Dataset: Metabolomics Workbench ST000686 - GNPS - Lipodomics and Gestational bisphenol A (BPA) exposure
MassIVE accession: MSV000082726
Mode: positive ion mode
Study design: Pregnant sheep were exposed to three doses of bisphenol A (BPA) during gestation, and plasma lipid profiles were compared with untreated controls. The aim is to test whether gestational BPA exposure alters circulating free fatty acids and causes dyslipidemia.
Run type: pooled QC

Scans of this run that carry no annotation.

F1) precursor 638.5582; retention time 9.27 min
strong (>30%): 269.3038 620.6589 621.3115
medium (5-30%): 268.2966 281.2856 283.2587 337.2756 369.3922 370.3965 509.1814 565.2488 582.2294 620.5967 621.6183

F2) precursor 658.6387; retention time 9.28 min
strong (>30%): 640.6291 658.6484
medium (5-30%): 360.3517

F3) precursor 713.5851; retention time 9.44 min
strong (>30%): 496.4443 713.5858
medium (5-30%): 345.2397 439.3780 440.3820 467.4094 468.4131 495.4408 524.4745
weak (<5%): 327.2293 523.4755 552.5067

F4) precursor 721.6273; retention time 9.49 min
strong (>30%): 721.6279
medium (5-30%): 439.3762 451.2174 495.4351 521.4532 580.5386
weak (<5%): 59.0625 184.0741 465.3923 467.4113 493.4200 549.4957 551.4996 595.3251

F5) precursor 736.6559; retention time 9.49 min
strong (>30%): 736.6512
medium (5-30%): 74.0990 449.2899 463.3774 551.4999 577.5186 701.5553 701.5823 719.5790
weak (<5%): 184.0715 194.9955 439.3832 465.3882 523.4711

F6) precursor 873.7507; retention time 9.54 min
strong (>30%): 873.7506
medium (5-30%): 577.5178 591.4974 617.5126
weak (<5%): 184.0734 279.2311 562.4918 571.4742 590.4889 594.4635 599.5009 603.5390 855.7542 856.7260

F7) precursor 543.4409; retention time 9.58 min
strong (>30%): 543.4387
weak (<5%): 81.0721 121.0991 159.1156 243.2083 257.2231 262.2533 285.2414 337.2716 393.3514 463.4309 508.3306 525.4894 526.8912

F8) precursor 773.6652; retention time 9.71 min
strong (>30%): 773.6638
medium (5-30%): 184.0734 495.4406 517.4244 573.4921 755.6548
weak (<5%): 185.0778 261.2214 443.3888 491.4045 493.4240 545.4521 575.4997 757.6313

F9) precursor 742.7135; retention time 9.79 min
strong (>30%): 467.4086 468.4129 469.4149 496.4438 497.4459 524.4738 525.4775 553.5081
medium (5-30%): 440.3811 441.3853 495.4386 523.4717 551.5039 552.5058

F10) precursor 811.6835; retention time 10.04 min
strong (>30%): 811.6753
medium (5-30%): 184.0727 495.4398 521.4579 549.4894 577.5212
weak (<5%): 185.0779 523.4741 529.4225 547.4730 551.5028 555.4357 809.0223

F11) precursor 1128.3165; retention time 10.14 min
strong (>30%): 1128.3190
medium (5-30%): 355.0700 429.0886
weak (<5%): 221.0822 239.0943 281.0495 295.1065 341.0182 369.1260 503.1052 577.1265 851.7047 902.7111 1111.2791

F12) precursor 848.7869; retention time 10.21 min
strong (>30%): 549.4833 550.4919 551.4957 574.4919 575.4966 576.5073 577.5110
medium (5-30%): 548.4750 552.5067 553.5105 573.4878 602.5227 603.5267 831.7365

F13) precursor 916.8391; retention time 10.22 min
strong (>30%): 916.8465
medium (5-30%): 264.2683 605.5494 612.6080
weak (<5%): 88.1125 262.2510 575.5079 577.5118 603.5339 617.5185 634.6124 636.6301 898.8604 899.7648

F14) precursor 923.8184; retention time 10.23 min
strong (>30%): 576.5075 578.5228 601.5198 602.5236 604.5384 624.5079 626.5233 650.5232 906.7640
medium (5-30%): 575.5033 577.5197 603.5358 623.5046 625.5201

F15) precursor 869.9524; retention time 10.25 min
strong (>30%): 599.5038 855.7445
medium (5-30%): 261.2209 313.2730 525.4648 543.4799 573.4882 577.5161 588.5977 589.6052 601.5214 615.5018 757.6714 837.7341

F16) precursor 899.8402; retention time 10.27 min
strong (>30%): 599.5043 600.5076 601.5190 602.5224 604.5384 882.7642
medium (5-30%): 263.2379 575.5044 576.5082 598.4921 603.5358 625.5200 626.5241 864.7538

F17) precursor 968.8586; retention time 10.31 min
strong (>30%): 968.8617
medium (5-30%): 88.1128
weak (<5%): 563.5088 577.5175 589.5304 599.5014 602.5193 623.4999 625.5187 640.6028 910.7706 910.8516 951.7875

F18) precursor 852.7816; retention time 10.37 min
strong (>30%): 852.7829
medium (5-30%): 549.4869 551.5012 552.4976 553.5043 554.5115 555.5136 575.5032 576.5073 577.5134 578.5123 579.5154 580.5275 603.5358

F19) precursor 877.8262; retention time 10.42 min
strong (>30%): 576.5087 577.5130 578.5184 579.5270 580.5302 602.5243 603.5281 604.5316
medium (5-30%): 575.5040 601.5209 605.5425 860.7719
weak (<5%): 606.5461 842.7623

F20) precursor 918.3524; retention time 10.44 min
strong (>30%): 613.8923 918.3530
medium (5-30%): 612.8865 614.8973

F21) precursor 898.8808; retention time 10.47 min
strong (>30%): 551.5026 577.5180 599.5027 601.5189 625.5190 881.7593
medium (5-30%): 287.2369 313.2728 339.2888 563.5030 575.5038 579.5331 589.5216 603.5347

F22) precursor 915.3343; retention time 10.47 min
strong (>30%): 610.8734 611.8793 915.3340
medium (5-30%): 612.8850 613.8915
weak (<5%): 609.8676 616.5375 618.5509 897.8768

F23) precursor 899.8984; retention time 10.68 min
strong (>30%): 602.5201 896.7750 899.8886
medium (5-30%): 577.5154 578.5168 599.5018 600.5042 601.5150 603.5388 604.5343 614.5204 617.5475 626.5188 882.7581

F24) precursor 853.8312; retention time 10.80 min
strong (>30%): 551.5026 552.5062 579.5341 580.5377
weak (<5%): 608.5684

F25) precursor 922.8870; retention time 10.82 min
strong (>30%): 603.5282 605.5426 922.8750
medium (5-30%): 88.1129 265.2486 575.4998 577.5125 601.5152 606.5598 607.5577 631.5589
weak (<5%): 267.2656 339.2867 640.5327

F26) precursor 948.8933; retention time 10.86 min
strong (>30%): 909.7896 948.8949
medium (5-30%): 88.1134 579.5311 580.5361 603.5339 605.5496 625.5198 627.5336
weak (<5%): 100.1125 888.7354

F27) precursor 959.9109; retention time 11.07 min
strong (>30%): 601.5176 602.5216 659.5958 660.6000 661.6122 662.6160
medium (5-30%): 576.5056 603.5338 604.5358 658.5826 686.6159 937.8215 942.8535
weak (<5%): 685.6102

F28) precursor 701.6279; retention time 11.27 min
strong (>30%): 701.6212
medium (5-30%): 333.2030 660.6321
weak (<5%): 333.2744 369.3493 563.4398

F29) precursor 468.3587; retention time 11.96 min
strong (>30%): 468.3566
medium (5-30%): 188.0443 202.0593 425.3384
weak (<5%): 159.0407 189.0513 244.1071 257.1136 283.1777 327.1953 397.2705 411.3186 451.3619 453.3349

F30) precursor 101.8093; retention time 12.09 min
strong (>30%): 58.0673 60.0466 60.0832 74.0977
medium (5-30%): 72.0820
weak (<5%): 57.0720
